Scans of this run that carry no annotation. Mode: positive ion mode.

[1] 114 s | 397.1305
161.1060,5  169.0619,10  202.0432,7  219.0537,9  225.1317,9  254.1433,7  263.0487,8  269.9146,8  289.0965,10  296.1140,6  307.1076,17  308.1162,8  318.8705,7  351.1345,100  351.1892,9  352.1384,14  352.1773,8  368.8627,5

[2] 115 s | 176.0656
99.0111,53  138.9607,49  145.0160,52  154.0554,94  158.9566,79  166.0717,100

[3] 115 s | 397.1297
112.1179,5  121.0807,5  145.0147,5  163.0307,6  171.0297,5  175.0315,10  191.0306,5  219.0580,6  237.0578,6  263.0766,6  273.0527,6  295.1737,5  307.1036,11  351.1330,100  352.1364,40  353.1407,6  377.9068,5  395.2710,6

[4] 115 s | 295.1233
120.0767,32  130.0497,20  166.0828,100  166.1198,24  168.0791,29  182.0798,23  186.0916,25  189.0802,21  221.8645,26  225.8540,18  232.0965,43  233.0945,21  237.0608,13  249.0898,24  250.1608,17  259.9786,25  267.2051,19  273.1434,16

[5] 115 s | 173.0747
120.0446,15  124.9966,13  130.0355,13  134.0597,26  150.0112,11  152.0215,16  156.9592,13  173.0764,100

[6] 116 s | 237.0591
173.0331,11  175.1152,10  191.0565,43  207.0455,13  209.0725,22  209.2608,4  212.9391,15  214.9390,9  219.0260,9  219.0569,56  220.1001,8  223.9527,12  234.9562,14  237.0629,100

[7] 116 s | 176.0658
106.9882,1  116.9750,4  124.9989,3  132.0414,13  140.8674,3  140.9545,4  141.1211,3  145.0533,6  150.9199,4  154.0576,17  158.0219,4  158.9699,6  159.9670,1  176.0680,100

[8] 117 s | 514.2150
84.0557,39  101.0692,29  173.0870,31  211.0001,32  217.0825,57  235.0942,100  238.0464,43  247.0904,33  316.1263,45  326.1469,39  378.1777,29  440.6974,37  467.9810,31  491.9781,42  496.2220,37  497.2110,39  505.2057,41  505.7164,41

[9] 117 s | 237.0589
96.9968,38  121.1081,68  133.0123,27  145.0264,43  167.0299,38  173.0514,54  191.0588,100  209.0652,8  219.0562,84  224.0679,12

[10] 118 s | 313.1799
89.0590,61  101.0574,90  107.0720,14  133.0891,100  145.0841,31  164.1081,14  181.0495,21  189.1094,20  207.1247,16  222.1220,18  238.8720,22  248.1747,16  258.8992,29  271.0963,14  275.1995,18  276.9007,14  278.8995,14  284.1775,21

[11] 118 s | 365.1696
117.0910,76  152.0447,58  180.9288,65  195.1204,36  209.0934,43  229.0630,33  247.0711,39  247.9999,42  251.0817,75  263.0270,63  269.1039,45  301.1684,75  303.1414,100  304.1413,74  306.9517,65  323.0188,65  334.1703,64  337.2043,56

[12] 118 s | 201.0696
84.9669,22  141.0546,14  158.9665,9  159.9713,6  174.0361,4  176.9803,15  177.9599,17  181.9657,11  184.9605,17  201.0722,100

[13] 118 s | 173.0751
148.0341,100  150.0139,82  156.9572,57  162.0076,53

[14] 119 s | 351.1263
120.0891,71  145.0200,44  147.1164,55  163.0292,50  163.0862,78  186.0905,57  206.8856,68  216.0916,70  219.0484,62  229.1106,83  237.0609,79  263.0772,65  269.1120,43  292.9647,55  307.1586,100  313.0086,53  334.9139,75  349.1934,50

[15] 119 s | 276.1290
136.0792,24  144.0642,38  176.0713,26  184.0780,19  187.0753,18  188.0664,100  198.9417,30  202.0870,44  205.1036,41  206.0949,34  212.9199,24  234.9463,26  245.1135,18  250.1171,23  257.2598,22  258.0349,26  266.9448,17  276.1300,45

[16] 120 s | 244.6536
84.0771,28  86.0964,100  102.0871,34  124.1187,32  132.1033,26  156.1011,24  177.0469,25  183.1074,16  189.0442,30  226.0098,35  227.0874,25  233.0771,31

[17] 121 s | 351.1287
133.9696,44  171.0360,43  187.0690,100  213.0834,84  219.0589,85  237.0665,36  238.8705,43  243.0632,61  255.0611,30  263.0952,41  273.0805,31  302.9170,61  314.8725,39  315.0568,97  332.8875,49  333.0244,31  349.1765,99  349.1994,81

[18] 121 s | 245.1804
86.0962,100  132.0990,10  147.1104,8  149.0634,11  206.0130,7  209.9324,5  227.0423,9  229.1153,12  239.9282,9

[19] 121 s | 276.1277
131.0648,16  136.0747,41  144.0663,59  146.0605,16  176.0697,21  184.0765,24  186.0808,14  188.0690,95  189.0662,19  202.0906,47  205.0929,100  216.9430,21  230.1217,16  249.0511,19  252.9588,14  253.0107,14  258.0978,23  276.1274,61

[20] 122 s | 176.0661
104.0290,3  110.0266,3  125.0003,2  128.9898,1  130.0870,2  132.0429,9  133.0438,3  143.0419,3  145.0130,3  145.0478,3  154.0551,19  156.9775,2  157.2048,1  157.9696,2  158.0053,2  158.1232,1  158.9746,2  176.0685,100

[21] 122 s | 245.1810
81.0681,32  86.0975,100  102.0923,18  115.0936,19  129.1004,20  130.0841,35  184.0894,29  194.1137,31  199.1805,21  200.0848,18  201.1171,21  226.9496,20

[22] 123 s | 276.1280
84.9606,26  99.0571,24  144.0646,82  176.0960,26  185.0133,25  186.0783,38  186.0956,29  187.0723,26  188.0694,100  189.0741,24  204.9124,27  205.0977,96  230.1300,25  237.0638,33  243.0162,29  259.1284,29  260.1239,28  266.9497,41

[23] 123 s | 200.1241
95.0701,6  95.0846,5  112.1117,7  141.9619,4  154.1207,100  154.1718,5  155.1257,9  158.1145,6  178.9799,6  196.8657,5  200.1274,71

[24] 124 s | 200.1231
112.1138,5  154.1200,100  155.1266,12  160.9771,4  176.9835,6  182.1045,5  182.9724,4  183.0047,4

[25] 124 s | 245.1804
84.0793,8  86.0946,100  102.0900,13  118.0693,12  120.0813,11  123.1226,17  129.1235,12  130.0840,28  132.0275,12  132.1009,9  147.1129,12  199.1797,18  200.1831,7  215.0227,9  225.9954,6  238.1446,10

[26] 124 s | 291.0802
95.0438,16  119.0504,12  123.0422,73  139.0374,100  147.0394,12  148.0455,17  151.0442,28  157.0933,17  161.0579,19  165.0524,72  179.0648,15  189.0721,11  207.0623,33  218.8659,12  231.0683,12  249.0808,12  264.0840,20  272.8987,11

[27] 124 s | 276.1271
99.0637,18  112.0740,15  136.0739,100  140.0702,33  144.0896,29  146.0659,19  147.0480,19  185.1022,19  188.0668,57  224.9089,23  230.1290,17  234.9479,16  235.0319,16  236.0804,17  241.1687,22  248.9359,24  252.9583,17  267.9549,21

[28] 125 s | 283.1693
89.0593,23  107.0690,2  133.0849,41  134.0875,4  151.0948,2  177.1110,23  195.1205,6  221.1360,2  239.1466,5  283.1736,100

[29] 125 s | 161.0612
95.0238,2  100.9905,6  104.0295,4  117.0372,2  120.9788,2  122.0380,2  126.0433,4  127.0444,2  135.0465,1  139.0510,27  143.0871,2  143.9956,3  145.0219,2  146.0183,1  147.0459,2  148.0531,3  149.0578,1  161.0640,100

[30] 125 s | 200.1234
95.0850,13  112.1112,27  131.0328,4  154.1210,100  154.1623,4  155.1242,9  160.9861,4  200.1273,80

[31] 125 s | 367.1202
189.0409,8  233.0674,13  251.0787,7  277.0944,13  321.1204,100  322.1267,8

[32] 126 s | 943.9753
270.1284,73  363.1106,54  407.1316,40  500.8731,80  507.5231,67  526.9203,63  567.0762,55  575.3321,71  581.5706,46  590.6844,62  721.4073,61  769.9204,54  771.9225,52  779.4286,71  821.1093,100  845.0210,43  917.9664,58  940.5065,56

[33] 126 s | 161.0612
117.0363,6  126.0425,9  133.0178,2  137.0089,2  139.0503,39  143.9948,4  148.0560,7  152.0635,2  161.0635,100

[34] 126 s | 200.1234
95.0855,15  112.1121,5  154.1215,100  155.1248,11

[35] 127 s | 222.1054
177.9762,16  181.0007,16  184.9664,14  203.1564,14  205.1538,17  222.1080,100

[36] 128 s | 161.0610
84.9592,3  100.9908,1  104.0312,2  117.0390,5  126.0422,7  137.0150,2  138.0417,2  139.0505,31  141.0458,1  143.9940,2  145.0185,6  148.0603,7  161.0635,100

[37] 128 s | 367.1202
189.0432,8  233.0701,7  251.0806,8  277.0941,16  321.1205,100  322.1220,15

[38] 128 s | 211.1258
91.0530,100  97.9900,67  103.0786,59  108.0912,12  110.9771,54  120.0832,41  146.9106,50  154.0551,48  166.0865,97  175.1155,27  180.0988,49  184.0711,68  185.1074,67  193.1251,68  194.9357,28

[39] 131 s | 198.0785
130.0446,2  132.0414,2  145.0204,2  145.0471,2  154.0541,7  167.0615,2  174.9710,3  175.0334,3  176.0697,32  176.0975,2  187.0247,2  189.0430,2  198.0821,100

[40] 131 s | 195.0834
89.0593,5  138.0640,32  140.9547,4  155.9926,2  158.9721,4  163.0623,4  176.9772,18  177.9787,4  188.9706,4  195.0859,100

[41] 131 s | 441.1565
219.0536,5  263.0771,16  307.1065,9  351.1335,9  395.1582,100  396.1616,20  397.1738,5

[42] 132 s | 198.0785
95.0270,1  100.9881,1  119.0357,1  119.0820,1  132.0456,3  140.0106,1  141.0462,1  145.0177,2  154.0519,7  159.0303,1  163.0259,2  167.0648,3  176.0674,12  177.0652,1  180.0575,1  189.0441,2  193.0348,1  198.0820,100

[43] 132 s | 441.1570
263.0818,11  307.1064,7  351.1287,5  395.1582,100  396.1627,24

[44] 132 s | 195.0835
139.0668,9  140.9626,11  158.9698,9  166.0583,14  176.9821,24  179.0871,8  195.0873,100

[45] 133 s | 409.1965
110.0711,100  158.0850,88  166.0835,75  193.0305,81  232.9342,72  235.0378,62  244.0415,61  323.0562,90  347.1565,59  350.2271,53  351.4326,84  358.1529,78  366.8383,81  368.8891,77  372.1751,75  373.1839,53  406.9106,89  407.2446,78

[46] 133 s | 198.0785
117.0360,1  126.0410,2  132.0428,1  141.0511,1  145.0164,2  145.0482,3  145.0798,1  154.0554,14  160.9705,1  167.0624,1  174.9668,2  175.0264,2  176.0683,15  177.0015,1  178.0630,1  181.0457,1  181.1346,1  198.0817,100

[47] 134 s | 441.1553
189.0406,4  219.0498,5  263.0776,8  307.1036,13  351.1316,16  395.1584,100  396.1569,16  397.1621,6

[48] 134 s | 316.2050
84.1033,4  102.0910,34  103.0924,9  115.0817,4  123.1147,4  170.1131,5  182.0886,4  185.0785,4  187.1126,6  209.0817,7  229.1583,6  239.9471,6  251.0918,4  263.0868,4  297.1763,4  306.1711,5  314.1706,4  316.2093,100

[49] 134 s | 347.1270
170.0558,7  185.0787,100  197.1256,11  201.1278,8  204.0937,7  209.0154,9  209.1328,10  215.1071,8  233.1339,9  254.0471,15  263.0684,9  287.1952,9  300.9850,7  302.2215,7  305.0596,17  306.0449,9  329.0813,11  345.1159,7

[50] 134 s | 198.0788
131.0020,1  132.0465,1  145.0523,4  152.0588,1  154.0535,1  157.0190,1  167.0625,1  168.0655,1  169.0599,1  174.0414,1  174.9797,1  176.0693,13  179.9789,1  180.9963,1  183.0330,1  184.0346,1  198.0820,100

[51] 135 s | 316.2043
100.0786,25  102.0906,100  103.0946,19  107.0736,26  123.1217,29  173.1429,24  187.1031,31  194.0570,27  198.0808,21  199.1792,27  201.1202,83  234.0410,23  253.1002,33  259.0831,22  260.8771,25  263.8590,27  273.1101,21  281.1069,20

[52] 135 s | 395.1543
86.0863,42  145.0123,44  173.0748,73  189.1483,44  194.0784,43  207.0511,45  209.0679,56  226.1151,45  227.1774,43  234.0854,71  234.8875,47  263.0777,100  306.1240,49  307.1013,44  333.0992,54  351.1194,68  393.0529,41  393.1705,49

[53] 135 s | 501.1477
139.1092,61  185.0857,56  216.0994,72  231.0544,49  305.9420,61  333.0284,41  333.0940,45  344.1209,61  361.8898,61  403.1607,50  406.8393,54  413.0213,46  476.9411,51  488.9344,48  495.0074,65  498.1563,44  498.2688,100  498.7654,45

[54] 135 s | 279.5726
173.0924,11  174.1096,33  177.0033,31  190.0101,16  192.0961,36  193.9401,32  209.0681,33  210.9869,34  219.0536,46  221.0802,27  239.0893,29  239.9870,25  251.0843,60  252.0613,27  259.0614,76  268.0700,100

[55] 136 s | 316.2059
110.0685,42  132.1029,51  139.0683,46  149.0649,61  149.0852,49  158.0873,44  182.0614,100  185.0754,38  193.0598,45  194.0666,65  197.0883,98  209.0815,69  228.0961,66  260.0675,68  281.0993,88  282.0979,52  298.8705,41  299.1046,93

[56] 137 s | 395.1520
157.0834,76  175.1022,97  185.0819,62  233.0970,68  246.2125,62  253.7425,77  254.9438,68  263.0762,71  297.8672,74  305.1500,63  320.9027,72  321.1666,73  323.1301,80  347.1907,75  365.0323,86  388.1470,100  391.8138,67  393.1362,68

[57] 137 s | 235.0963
141.0566,43  146.9949,25  148.9809,16  149.0603,17  151.0235,30  160.0545,43  167.0677,52  182.0704,26  198.9299,34  200.9303,31  205.9275,48  209.0703,29  213.0856,29  216.9924,29  219.0501,100  224.0466,24

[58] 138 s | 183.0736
104.0302,1  139.0512,5  145.0174,1  148.0574,2  159.9688,2  161.0638,27  162.0671,2  163.0261,2  181.0382,1  183.0767,100

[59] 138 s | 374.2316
110.0628,37  136.0794,30  146.0943,24  177.1086,25  184.1154,27  197.1231,33  246.1176,32  298.1276,30  301.8791,26  323.1616,31  327.1951,46  327.2130,46  341.2403,26  345.1648,24  357.2021,100  358.2198,32  359.2134,23  372.2510,72

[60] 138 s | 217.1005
156.1028,11  171.0846,8  199.1110,9  199.9990,11  212.9506,6  217.1022,100

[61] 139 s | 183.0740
139.0515,3  159.9689,1  161.0629,26  163.0247,2  181.0425,1  183.0767,100

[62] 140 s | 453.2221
84.0961,43  166.1053,37  183.0745,56  199.9949,43  224.0837,60  265.1541,39  270.0428,43  321.1185,44  341.1310,39  349.9880,42  358.6686,45  365.1504,100  372.8961,37  377.8580,35  393.0843,54  405.1478,56  433.2097,37  446.4866,38

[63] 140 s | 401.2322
89.0601,8  101.0608,7  133.0846,23  145.0835,25  151.0957,5  163.0930,5  177.1119,8  189.1147,9  195.1198,7  207.1201,3  233.0720,6  239.1508,6  251.1469,5  295.1731,3  327.2021,5  365.1459,12  366.1466,4  401.2360,100

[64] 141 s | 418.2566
101.0594,5  133.0855,11  145.0847,6  177.1124,4  401.2373,100  402.2405,20

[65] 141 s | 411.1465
101.0567,10  135.9966,12  201.1194,10  207.0520,13  220.0933,41  225.9278,12  229.1167,12  233.0639,20  277.0979,17  281.1163,10  289.1371,10  328.1886,12  343.0574,12  365.1473,100  366.1459,15  407.8356,15  408.9313,17  409.1923,30

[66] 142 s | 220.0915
98.9749,1  130.0495,1  145.0526,2  154.0576,3  157.0136,1  163.0259,2  167.0641,2  176.0705,4  177.0697,1  178.0672,1  189.0410,1  191.0601,1  193.0361,1  198.0831,13  201.0430,1  207.0511,1  207.0698,1  220.0952,100

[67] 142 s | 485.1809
207.0530,7  263.0790,9  307.1043,9  351.1275,10  395.1540,8  439.1854,100  440.1878,13  441.1883,8  483.1854,6

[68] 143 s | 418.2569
89.0596,6  133.0837,12  177.1105,5  401.2379,100  402.2410,18  418.2629,8

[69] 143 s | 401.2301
89.0588,37  101.0592,10  107.0684,8  133.0856,100  145.0842,17  177.1124,30  178.1161,8  189.1148,25  190.1150,7  195.1212,29  207.1200,9  233.1345,7  239.1454,8  251.1523,13  295.1705,12  313.2008,13  339.2091,7  357.2117,13

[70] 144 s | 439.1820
134.0510,69  136.0710,100  207.0546,52  209.0844,55  217.0968,70  255.0975,81  258.1306,55  277.0949,52  283.0244,56  289.1073,63  307.1078,72  311.1800,55  346.8440,72  369.2126,56  382.0564,61  382.8353,52  395.1558,59  436.0906,73

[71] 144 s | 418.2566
401.2379,100  402.2388,18

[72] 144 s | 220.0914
107.0514,2  117.0454,6  139.0472,5  145.0526,14  153.0548,3  154.0570,4  161.0637,4  167.0667,11  171.0284,2  175.0313,4  190.0434,2  198.0838,20  200.9225,2  207.0574,5  208.0569,4  209.0724,3  211.0877,4  220.0946,100

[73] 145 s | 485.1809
95.0813,6  171.1443,9  173.0737,7  233.0618,8  245.0733,6  307.1120,6  307.1922,7  351.0997,10  395.1591,7  396.1671,14  404.1115,6  409.2086,8  439.1846,100  440.1839,40  441.1796,17  461.1929,6  464.8666,7  483.6737,6

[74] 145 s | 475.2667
121.0728,69  136.0727,96  145.0854,76  189.1122,58  202.1028,79  207.1219,100  251.1496,90  272.1167,76  293.0676,59  297.0491,98  347.8956,75  364.8771,64  409.8961,84  412.1123,60  431.0768,95  450.0754,98  471.5234,73  473.2992,57

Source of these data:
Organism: Homo sapiens
Acquired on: maXis
Study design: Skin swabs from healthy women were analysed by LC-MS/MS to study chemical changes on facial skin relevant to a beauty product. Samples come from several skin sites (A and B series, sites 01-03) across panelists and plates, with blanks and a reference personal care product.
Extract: ethanol-water 1:1
Method: C18 reverse phase, ESI positive, maXis
Material: facial skin swab
Clinical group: healthy
Project: Shiseido skin samples
